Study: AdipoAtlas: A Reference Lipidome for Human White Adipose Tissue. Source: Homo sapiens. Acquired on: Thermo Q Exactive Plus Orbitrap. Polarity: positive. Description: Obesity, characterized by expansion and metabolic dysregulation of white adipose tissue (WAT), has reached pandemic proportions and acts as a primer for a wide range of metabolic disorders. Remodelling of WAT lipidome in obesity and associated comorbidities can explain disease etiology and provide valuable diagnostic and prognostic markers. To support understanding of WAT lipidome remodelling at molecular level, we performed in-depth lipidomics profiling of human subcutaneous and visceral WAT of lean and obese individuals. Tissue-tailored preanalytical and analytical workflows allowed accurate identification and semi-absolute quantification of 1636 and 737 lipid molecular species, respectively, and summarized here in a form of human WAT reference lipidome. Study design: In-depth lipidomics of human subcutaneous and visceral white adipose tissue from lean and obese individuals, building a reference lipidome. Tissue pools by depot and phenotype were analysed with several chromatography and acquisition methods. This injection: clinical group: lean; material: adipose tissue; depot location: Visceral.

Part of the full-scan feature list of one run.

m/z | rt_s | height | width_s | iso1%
732.555 | 242 | 3.5e5 | 11 | 53
215.053 | 242 | 3.0e5 | 7 | -
153.114 | 243 | 1.0e6 | 3 | -
344.238 | 243 | 3.0e5 | 7 | -
643.774 | 243 | 2.4e5 | 24 | -
180.125 | 243 | 2.2e5 | 10 | -
218.034 | 243 | 2.2e5 | 23 | -
730.540 | 244 | 3.0e5 | 10 | -
214.085 | 244 | 3.8e5 | 5 | -
443.273 | 245 | 3.3e5 | 12 | -
312.363 | 245 | 1.2e6 | 5 | 22
689.958 | 245 | 9.9e5 | 45 | -
714.508 | 245 | 4.6e5 | 8 | -
344.212 | 245 | 4.5e5 | 5 | 28
320.295 | 245 | 3.2e5 | 6 | -
774.602 | 245 | 2.7e5 | 14 | -
677.532 | 245 | 2.6e5 | 11 | -
711.567 | 246 | 1.8e6 | 9 | 38
235.013 | 246 | 5.9e5 | 121 | -
703.472 | 246 | 5.0e5 | 46 | 83
198.996 | 246 | 2.4e5 | 8 | -
743.023 | 246 | 2.1e5 | 7 | -
654.430 | 247 | 8.7e5 | 49 | -
369.384 | 247 | 8.4e5 | 6 | 30
676.529 | 247 | 5.9e5 | 13 | -
754.443 | 247 | 4.1e5 | 25 | 42
199.006 | 247 | 2.8e5 | 16 | -
391.754 | 247 | 2.3e5 | 16 | -
690.507 | 247 | 8.9e5 | 10 | 43
336.290 | 248 | 2.4e6 | 5 | 24
214.084 | 248 | 4.3e5 | 15 | -
716.480 | 248 | 2.9e5 | 24 | -
635.099 | 248 | 2.7e5 | 31 | -
378.747 | 248 | 2.6e5 | 11 | -
265.128 | 248 | 5.4e5 | 9 | 19
705.564 | 248 | 2.8e5 | 11 | -
282.155 | 249 | 2.5e6 | 10 | 13
214.095 | 249 | 3.7e5 | 7 | -
174.185 | 250 | 4.5e5 | 5 | -
634.765 | 250 | 3.9e5 | 24 | -
